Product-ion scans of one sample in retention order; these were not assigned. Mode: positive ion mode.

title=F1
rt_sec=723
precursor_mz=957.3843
ProductMz    I
295.1491     999
226.9504     781
293.1318     213
293.1700     169
296.1524     130
294.9383     123
158.9658     114
297.1644     109
297.1311     106
291.1175     82
685.4332     66
165.0776     52
686.4338     46
291.1518     45

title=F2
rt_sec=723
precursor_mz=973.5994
ProductMz    I
311.1429     999
307.1530     324
309.1611     308
309.1235     280
312.1439     274
313.1582     206
226.9545     181
181.0829     151
137.0638     138
179.0689     129
313.0950     108
308.1499     107
310.1668     104
277.1350     95

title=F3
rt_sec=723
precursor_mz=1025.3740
ProductMz    I
226.9493     999
367.1674     398
365.1884     381
365.1517     313
362.9243     210
363.1750     133
158.9627     124
366.1333     86
361.1595     83
362.1628     79
685.4423     74
366.1990     70
296.9888     68
686.4259     66

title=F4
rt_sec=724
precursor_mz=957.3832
ProductMz    I
295.1507     999
226.9506     816
293.1313     578
296.1501     209
293.1708     117
297.1240     99
294.9371     89
685.4320     79
291.1436     78
291.2328     77
297.1547     75
158.9645     72
226.9057     66
292.1149     66

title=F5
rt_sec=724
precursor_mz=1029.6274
ProductMz    I
367.1697     999
369.1857     576
226.9482     447
365.1921     328
137.0599     260
367.2045     223
363.1443     140
364.1765     133
370.1980     121
363.2060     110
362.9278     98
685.4331     91
225.0603     88
124.0487     83

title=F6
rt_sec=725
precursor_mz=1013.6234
ProductMz    I
351.1745     999
353.1917     373
349.1614     229
351.2097     193
353.1549     173
349.1900     149
352.1723     88
226.9426     85
353.2358     85
686.4383     84
350.1927     74
349.2587     69
355.1711     66
355.2067     61

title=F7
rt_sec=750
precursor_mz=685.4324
ProductMz    I
685.4301     999
615.4945     142
616.4945     70
123.0423     50
132.9878     42
226.9537     39
323.1474     39
197.0775     36
211.0973     34
381.1642     30
397.1849     30
116.9960     30
355.9214     29
615.4028     29

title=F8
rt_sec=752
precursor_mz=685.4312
ProductMz    I
685.4304     999
615.4936     184
135.0044     56
90.9799      48
123.0412     46
616.4787     37
617.4818     36
353.1670     33
219.1286     33
343.1383     31
381.2360     30
195.0744     29
195.0996     27
324.1422     26

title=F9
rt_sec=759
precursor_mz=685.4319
ProductMz    I
685.4291     999
615.4871     664
616.4978     434
617.5009     111
90.9820      85
235.1310     71
237.1020     66
325.1582     59
137.0584     58
310.1648     52
195.1013     51
261.1835     51
305.2248     48
268.1547     44

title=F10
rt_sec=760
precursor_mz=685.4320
ProductMz    I
685.4321     999
615.4890     985
616.4937     373
235.1351     113
251.1196     103
617.4840     89
123.0473     76
90.9781      73
255.1164     69
223.0958     68
209.0799     64
195.1009     63
311.2545     63
616.3492     59

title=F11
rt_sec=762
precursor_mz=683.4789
ProductMz    I
615.4917     999
616.5015     298
617.4982     101
337.2675     56
615.4036     53
123.0445     49
207.1118     48
197.0798     45
311.2578     40
255.1275     39
209.0748     34
251.1242     34
353.1427     33
301.0828     32

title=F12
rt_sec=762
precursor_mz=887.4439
ProductMz    I
226.9521     999
158.9653     163
270.9767     153
226.9255     79
321.1310     65
229.0064     64
294.9414     61
513.2695     59
123.0448     54
90.9818      53
265.1768     51
195.1059     49
206.1314     49
177.0863     48

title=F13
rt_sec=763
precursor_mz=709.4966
ProductMz    I
641.5034     999
642.5068     417
643.5094     115
607.4006     46
135.0020     43
181.0912     35
325.1603     34
663.4496     34
191.0636     34
305.1667     34
179.1043     34
363.2126     32
199.0913     29
309.1220     29

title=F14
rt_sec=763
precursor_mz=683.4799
ProductMz    I
615.4926     999
616.4980     303
617.5025     96
211.0955     56
411.1956     48
615.4113     43
382.2010     42
223.0826     40
366.2037     38
90.9805      38
327.1516     36
317.2230     35
277.1424     34
149.0937     33

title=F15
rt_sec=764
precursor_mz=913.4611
ProductMz    I
226.9520     999
158.9625     197
641.4957     130
228.9561     83
294.9426     83
455.2260     66
291.0742     64
443.2417     63
293.0925     60
415.3864     58
163.0177     57
509.2539     56
379.1686     53
251.1231     52

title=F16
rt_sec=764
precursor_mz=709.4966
ProductMz    I
641.5076     999
642.5115     535
643.5147     163
90.9827      34
339.2896     30
641.4246     28
337.2634     28
359.2407     27
641.3781     27
361.2676     26
552.3268     24
423.1994     23
267.1131     22
664.4658     21

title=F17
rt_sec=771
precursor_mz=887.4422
ProductMz    I
226.9531     999
158.9639     222
135.0040     142
270.9722     103
451.2190     99
123.0428     90
227.9627     90
294.9327     83
227.9371     68
239.1227     68
205.0916     68
197.0809     67
396.1661     60
228.9532     57

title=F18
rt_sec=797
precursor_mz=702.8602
ProductMz    I
226.9521     999
362.9255     165
184.0748     113
158.9655     88
430.9114     62
294.9367     50
228.9550     28
227.9564     27

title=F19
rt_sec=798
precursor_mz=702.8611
ProductMz    I
226.9517     999
184.0746     176
362.9241     150
158.9655     110
294.9392     80
430.9123     56
200.9551     27

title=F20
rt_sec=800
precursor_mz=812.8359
ProductMz    I
184.0745     999
226.9521     228
200.9506     134
208.0011     132
146.9866     110
336.9305     104
158.9650     102
185.0769     99
756.5350     67
810.5823     56
608.8766     50
252.0393     45
362.9158     44
627.5304     43

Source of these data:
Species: Mus musculus
Acquired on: maXis 4G
Study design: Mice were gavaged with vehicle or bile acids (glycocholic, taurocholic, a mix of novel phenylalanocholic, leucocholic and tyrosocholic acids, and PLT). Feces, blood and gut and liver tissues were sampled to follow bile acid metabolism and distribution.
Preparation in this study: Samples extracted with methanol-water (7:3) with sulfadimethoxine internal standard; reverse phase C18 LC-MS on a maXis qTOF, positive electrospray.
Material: stomach
Treatment: PLT bile acid gavage
Extract: methanol-water (7:3)
Study: Bile acids gavage experiment
Tags: bile acids, mice
Repository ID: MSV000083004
